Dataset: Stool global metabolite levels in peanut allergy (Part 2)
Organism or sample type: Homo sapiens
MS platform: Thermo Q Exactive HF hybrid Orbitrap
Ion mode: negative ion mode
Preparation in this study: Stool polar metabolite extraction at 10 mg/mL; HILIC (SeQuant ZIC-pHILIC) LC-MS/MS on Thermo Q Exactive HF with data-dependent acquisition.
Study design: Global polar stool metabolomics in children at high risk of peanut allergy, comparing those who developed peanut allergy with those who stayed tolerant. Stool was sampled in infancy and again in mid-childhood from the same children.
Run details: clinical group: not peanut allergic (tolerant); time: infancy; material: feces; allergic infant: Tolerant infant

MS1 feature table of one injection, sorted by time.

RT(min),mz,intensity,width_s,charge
9.27,303.081,4.2e4,9,-
9.27,76.969,4.0e4,14,-
9.27,149.478,3.8e4,12,-
9.29,259.130,2.0e5,27,-
9.29,285.082,1.5e5,13,-
9.29,227.023,1.2e5,17,-
9.29,215.028,1.1e5,13,-
9.29,117.055,7.9e4,26,-
9.29,366.119,7.8e4,15,-
9.29,323.079,7.3e4,10,-
9.29,394.147,6.8e4,15,-
9.29,103.998,6.7e4,28,-
9.29,292.104,5.7e4,13,-
9.29,155.046,4.9e4,12,-
9.29,114.935,4.3e4,6,-
9.29,376.148,4.1e4,7,-
9.29,117.018,3.9e4,17,-
9.31,223.082,1.6e5,15,-
9.31,111.019,8.5e4,10,-
9.31,116.093,6.5e4,20,-
9.31,171.139,6.1e4,40,-
9.31,129.055,5.3e4,12,-
9.31,128.035,4.5e4,20,-
9.31,145.061,4.1e4,18,-
9.31,74.990,4.0e4,7,-
9.31,143.034,3.7e4,20,-
9.31,193.020,3.7e4,17,-
9.33,215.092,1.8e5,27,-
9.33,114.033,1.7e5,10,-
9.33,115.076,1.1e5,10,-
9.33,113.035,9.0e4,31,-
9.33,103.998,6.7e4,20,-
9.33,292.115,6.3e4,12,-
9.33,151.026,4.3e4,15,-
9.33,258.182,4.1e4,25,-
9.33,322.114,3.6e4,12,-
9.36,148.043,4.3e4,10,-
9.36,91.039,3.8e4,7,-
9.36,230.103,3.7e4,12,-
9.38,201.124,1.9e5,16,-
9.38,165.001,1.4e5,9,-
9.38,157.050,5.2e4,18,-
9.38,115.052,4.2e4,4,-
9.41,114.078,1.7e5,17,-
9.41,216.099,1.1e5,17,-
9.41,245.114,8.3e4,21,-
9.41,128.035,5.6e4,9,-
9.43,190.071,2.8e5,6,-
9.43,171.041,2.1e5,18,1
9.43,120.069,1.9e5,12,-
9.43,335.146,1.0e5,13,-
9.43,154.048,6.9e4,14,-
9.43,94.963,4.8e4,67,-
9.43,147.029,4.6e4,21,-
9.43,198.038,4.0e4,9,-
9.46,207.033,1.3e5,11,-
9.46,111.019,7.9e4,9,-
9.46,87.008,7.1e4,67,-
9.46,154.014,5.7e4,12,-
9.46,408.199,4.7e4,10,-
9.46,300.354,4.5e4,12,-
9.46,246.110,4.3e4,17,-
9.46,129.055,4.3e4,22,-
9.46,189.051,4.3e4,10,-
9.46,392.131,3.7e4,9,-
9.46,93.000,3.7e4,34,-
9.49,114.077,2.5e5,15,-
9.49,392.087,2.1e5,11,1
9.49,203.092,1.7e5,11,-
9.49,430.156,9.9e4,11,-
9.49,143.035,4.2e4,15,-
9.49,176.056,3.8e4,10,-
9.49,162.040,3.8e4,14,-
9.49,133.050,3.7e4,10,-
9.49,258.057,3.7e4,9,-
9.49,122.085,3.7e4,12,-
9.51,269.070,1.6e5,14,-
9.51,205.053,8.1e4,11,-
9.51,115.076,7.6e4,14,-
9.51,181.069,6.7e4,15,-
9.51,168.077,5.7e4,11,-
9.51,80.011,5.3e4,15,-
9.51,297.988,5.2e4,11,-
9.51,301.140,4.4e4,18,-
9.51,301.104,4.0e4,14,-
9.51,346.162,3.6e4,17,-
9.54,243.124,2.3e5,14,-
9.54,205.035,7.8e4,12,-
9.54,202.048,7.3e4,15,-
9.54,225.040,5.2e4,14,-
9.54,154.014,4.9e4,16,-
9.54,136.040,4.8e4,10,-
9.54,117.018,4.7e4,9,-
9.57,135.000,2.2e5,9,-
9.57,145.050,8.7e4,29,-
9.57,121.057,6.5e4,11,-
9.57,216.124,5.0e4,13,-
9.57,76.969,4.8e4,47,-
9.57,151.061,4.0e4,14,-
9.59,116.928,2.4e5,7,-
9.59,90.970,1.7e5,17,-
9.59,131.071,5.5e4,37,-
9.62,145.061,7.6e4,13,-
9.62,165.077,4.3e4,20,-
9.62,122.967,4.3e4,18,-
9.62,212.075,3.9e4,16,-
9.64,111.019,8.2e4,13,-
9.64,308.077,8.1e4,15,1
9.64,145.061,7.2e4,16,-
9.64,396.162,5.8e4,26,-
9.64,96.976,5.1e4,17,-
9.64,279.053,5.0e4,10,-
9.64,115.039,4.6e4,21,-
9.66,144.030,6.9e4,11,-
9.66,271.067,4.9e4,10,-
9.66,276.055,4.7e4,16,-
9.66,355.998,4.6e4,17,-
9.69,135.001,2.7e5,11,-
9.69,144.066,1.2e5,16,-
9.69,115.076,8.7e4,36,-
9.69,164.071,6.7e4,78,-
9.69,75.008,6.0e4,19,-
9.69,117.074,5.3e4,21,-
9.69,123.901,4.6e4,14,-
9.69,140.034,4.2e4,10,-
9.69,94.997,3.6e4,13,-
9.71,86.036,1.7e5,11,-
9.71,122.024,1.1e5,16,-
9.71,174.084,5.0e4,7,-
9.71,387.225,4.6e4,15,-
9.71,303.058,3.9e4,8,-
9.73,250.075,5.2e4,15,-
9.73,103.998,4.2e4,23,-
9.75,284.082,1.7e5,15,-
9.75,135.057,1.7e5,6,-
9.75,233.103,8.8e4,12,-
9.75,117.018,4.8e4,14,-
9.75,113.024,4.4e4,13,-
9.75,308.099,4.2e4,16,-
9.78,207.051,2.1e5,43,-
9.78,441.172,2.0e5,12,1
9.78,71.013,1.1e5,21,-
9.78,233.066,1.0e5,29,1
9.78,388.111,8.8e4,12,1
9.78,140.035,7.2e4,23,-
9.78,289.140,6.5e4,15,-
9.78,90.027,5.9e4,49,-
9.78,316.152,4.6e4,20,-
9.78,128.035,4.4e4,26,-
9.78,423.162,4.2e4,14,-
9.78,411.162,4.1e4,17,-
9.80,278.070,1.7e5,15,1
9.80,374.086,6.8e4,9,-
9.80,428.141,5.7e4,15,1
9.80,396.115,3.7e4,14,-
9.80,385.154,3.6e4,20,-
9.83,228.062,8.2e4,14,-
9.83,83.013,7.0e4,24,-
9.83,408.199,5.3e4,14,-
9.83,237.040,5.0e4,13,-
9.83,189.040,4.9e4,14,-
9.83,410.130,4.9e4,13,-
9.86,442.156,4.7e4,17,-
9.86,113.024,4.3e4,11,-
9.86,96.976,4.1e4,11,-
9.89,221.045,5.2e4,14,-
9.89,164.064,4.6e4,29,-
9.89,129.055,4.5e4,26,-
9.89,149.077,3.9e4,10,-
9.91,143.107,1.8e5,98,-
9.91,236.077,1.6e5,17,1
9.91,179.099,1.5e5,6,-
9.91,123.901,5.7e4,17,-
9.91,83.013,5.7e4,26,-
9.91,323.098,5.5e4,38,-
9.91,115.059,4.9e4,11,-
9.91,94.996,4.3e4,59,-
9.91,158.045,4.0e4,11,-
9.94,221.066,2.4e5,17,1
9.94,143.071,1.2e5,64,-
9.94,201.076,7.9e4,12,-
9.94,169.011,7.7e4,16,-
9.94,113.035,7.6e4,18,-
9.94,117.055,6.9e4,29,-
9.94,95.979,6.9e4,15,-
9.94,222.098,6.7e4,16,-
9.94,131.034,5.9e4,13,-
9.94,89.039,5.3e4,49,-
9.94,117.018,5.2e4,25,-
9.94,292.104,5.0e4,30,-
9.94,427.193,4.9e4,11,-
9.94,353.156,4.5e4,16,-
9.94,414.162,4.0e4,14,-
9.94,245.043,3.6e4,13,-
9.97,351.214,9.7e4,11,-
9.97,131.071,7.0e4,14,-
9.97,128.071,4.7e4,20,-
9.97,115.039,4.3e4,20,-
9.97,176.056,3.8e4,8,-
9.99,161.045,1.3e5,11,-
9.99,203.092,6.7e4,12,-
9.99,201.088,5.7e4,16,-
9.99,125.021,4.5e4,11,-
10.01,179.099,2.0e5,9,-
10.01,394.183,1.5e5,12,1
10.01,382.135,8.4e4,27,1
10.01,111.019,8.1e4,22,-
10.01,149.011,7.8e4,12,-
10.01,131.034,5.5e4,18,-
10.04,172.061,2.5e5,12,1
10.04,188.056,2.2e5,13,-
10.04,216.099,1.1e5,14,-
10.04,123.901,8.7e4,14,-
10.04,188.092,8.0e4,9,-
10.04,299.099,7.7e4,13,-
10.04,175.024,7.4e4,22,-
10.04,96.976,5.4e4,40,-
10.04,91.039,5.1e4,22,-
10.04,94.996,4.3e4,14,-
10.04,307.067,3.7e4,16,-
10.07,253.093,1.2e5,14,1
10.07,149.012,8.6e4,9,-
10.07,329.109,8.4e4,16,1
10.07,171.066,7.8e4,23,-
10.07,92.020,4.6e4,23,-
10.07,91.039,4.5e4,12,-
10.09,337.095,1.3e5,14,1
10.09,121.029,1.2e5,62,-
10.09,113.035,6.5e4,21,-
10.09,272.173,4.4e4,17,-
10.09,115.059,3.8e4,14,-
10.12,132.066,3.0e5,14,-
10.12,190.072,2.2e5,14,1
10.12,92.021,4.7e4,53,-
10.12,147.066,4.4e4,15,-
10.12,74.992,3.7e4,15,-
10.15,258.073,6.8e4,18,-
10.15,111.019,6.7e4,12,-
10.15,135.044,5.8e4,41,-
10.15,93.000,4.0e4,22,-
10.17,117.055,6.7e4,18,-
10.17,366.109,6.2e4,13,-
10.17,562.199,6.1e4,16,-
10.17,185.022,5.7e4,15,-
10.17,325.114,5.6e4,24,-
10.17,255.070,5.2e4,17,-
10.17,494.226,4.8e4,34,-
10.17,281.067,4.4e4,14,-
10.17,300.348,4.1e4,13,-
10.20,367.105,2.6e5,12,1
10.20,215.032,1.7e5,11,-
10.20,132.867,6.8e4,16,-
10.20,96.952,5.7e4,13,-
10.20,217.029,4.6e4,13,-
10.20,345.103,4.1e4,13,-
10.20,289.104,4.0e4,10,-
10.20,122.967,3.9e4,9,-
10.20,129.055,3.7e4,17,-
10.22,161.045,1.8e5,16,1
10.22,146.082,1.3e5,18,-
10.22,189.040,1.1e5,11,-
10.22,462.092,1.1e5,18,1
10.22,134.894,9.4e4,10,-
10.22,201.038,9.1e4,16,-
10.22,242.051,8.6e4,11,-
10.22,101.023,8.2e4,14,-
10.22,96.951,7.3e4,11,-
10.22,260.980,5.5e4,9,-
10.22,276.109,5.4e4,11,-
10.22,371.120,4.5e4,18,-
10.22,244.166,4.2e4,11,-
10.22,158.081,3.9e4,10,-
10.22,381.101,3.7e4,13,-
10.25,179.099,3.0e5,13,1
10.25,308.081,2.5e5,11,1
10.25,102.074,1.0e5,13,-
10.25,259.093,6.2e4,13,-
10.25,134.864,5.6e4,14,-
10.25,178.488,4.8e4,18,-
10.25,179.626,4.1e4,21,-
10.25,258.982,3.7e4,10,-
10.27,326.065,1.2e5,8,-
10.27,266.016,7.0e4,11,-
10.27,142.050,6.0e4,16,-
10.27,418.112,6.0e4,17,-
10.27,196.061,4.3e4,13,-
10.27,115.039,4.0e4,8,-
10.27,94.996,4.0e4,22,-
10.27,153.536,3.8e4,13,-
10.29,121.029,1.3e5,20,-
10.29,214.072,1.3e5,34,1
10.29,131.071,6.3e4,28,-
10.29,230.067,6.0e4,16,-
10.29,171.066,5.1e4,14,-
10.29,166.062,5.0e4,11,-
10.29,328.062,4.2e4,8,-
10.29,327.087,4.0e4,15,-
10.31,197.808,9.7e4,4,-
10.31,195.810,9.5e4,4,-
10.31,361.135,8.4e4,15,-
10.31,264.055,7.5e4,13,-
10.31,113.035,7.4e4,17,-
10.31,94.029,4.6e4,10,-
10.31,271.093,3.6e4,15,-
10.34,369.121,9.0e4,15,-
10.34,148.043,5.0e4,31,-
10.34,117.019,4.6e4,17,-
10.34,184.061,3.8e4,26,-
10.34,267.072,3.7e4,19,-
10.36,122.024,1.2e5,18,-
10.36,115.076,1.0e5,45,-
10.36,117.055,6.4e4,23,-
10.39,245.114,2.0e5,19,1
10.39,280.104,1.5e5,14,-
10.39,123.901,1.1e5,32,-
10.39,358.125,5.6e4,19,-
10.39,113.023,4.1e4,11,-
10.39,203.053,3.9e4,15,-
10.39,91.039,3.8e4,24,-
10.41,187.108,1.0e5,16,-
10.41,95.979,7.3e4,42,-
10.41,205.083,5.5e4,41,-
10.41,115.039,4.6e4,10,-
10.43,280.086,1.7e5,16,-
10.43,95.979,6.5e4,22,-
10.43,94.963,4.5e4,19,-
10.47,277.087,1.7e5,16,1
10.47,244.067,1.2e5,22,-
10.47,285.084,7.6e4,13,-
10.47,245.078,4.5e4,21,-
10.47,146.045,4.4e4,11,-
10.47,174.077,3.7e4,21,-
10.50,115.003,2.0e5,18,-
10.50,151.039,8.3e4,91,-
10.50,209.046,4.7e4,10,-
10.50,617.204,4.7e4,11,1
10.50,285.109,3.7e4,13,-
10.50,174.077,3.7e4,24,-
10.52,330.080,1.7e5,16,1
10.52,111.019,9.0e4,24,-
10.52,237.044,8.4e4,13,-
10.52,255.054,8.3e4,17,-
10.52,125.898,3.7e4,13,-
10.54,129.055,5.7e4,9,-
10.54,399.131,5.2e4,11,-
10.54,308.199,3.9e4,14,-
10.56,159.066,1.8e5,20,1
10.56,303.137,7.1e4,14,-
10.56,302.946,6.9e4,19,-
10.56,219.051,6.4e4,17,-
10.56,454.157,6.0e4,17,-
10.56,378.104,5.1e4,23,-
10.56,103.998,4.4e4,37,-
10.56,492.183,4.3e4,18,-
10.56,391.146,3.8e4,11,-
10.58,93.034,2.9e5,156,-
10.58,419.141,8.9e4,8,-
10.58,349.144,8.8e4,17,1
10.58,205.035,8.5e4,15,-
10.58,272.062,5.6e4,11,-
10.58,132.066,5.3e4,19,-
10.60,143.034,8.6e4,11,-
10.60,166.957,4.7e4,41,-
10.60,316.115,4.3e4,15,-
10.63,166.043,2.4e5,5,-
10.63,187.061,1.2e5,19,-
10.63,101.023,1.0e5,17,-
10.63,160.061,5.9e4,23,-
10.63,295.020,4.4e4,14,-
10.63,647.205,4.2e4,19,-
10.66,203.056,1.5e5,14,-
10.66,302.943,8.4e4,9,-
10.66,111.019,8.1e4,24,-
10.66,103.998,7.0e4,18,-
10.66,258.062,5.3e4,23,-
10.66,74.990,5.2e4,90,-
10.69,165.001,1.9e5,6,-
10.69,209.011,1.6e5,9,-
10.69,121.029,1.4e5,10,-
10.69,258.146,8.3e4,17,-
10.69,113.035,7.6e4,34,-
10.69,165.076,7.5e4,6,-
10.69,179.012,7.1e4,11,-
10.69,162.077,6.5e4,5,-
10.69,216.051,5.2e4,8,-
10.69,225.035,4.7e4,15,-
10.69,133.050,4.5e4,8,-
10.69,125.898,3.8e4,24,-
10.71,165.078,2.1e5,14,-
10.71,103.039,1.9e5,17,-
10.71,310.114,1.3e5,11,-
10.71,201.124,1.1e5,16,-
10.71,174.040,1.0e5,13,-
10.71,115.075,9.2e4,15,-
10.71,246.098,8.9e4,16,-
10.71,344.110,7.6e4,9,-
10.71,117.055,7.2e4,24,-
10.71,345.104,6.6e4,9,-
10.71,324.130,5.6e4,14,-
10.71,453.101,5.6e4,8,-
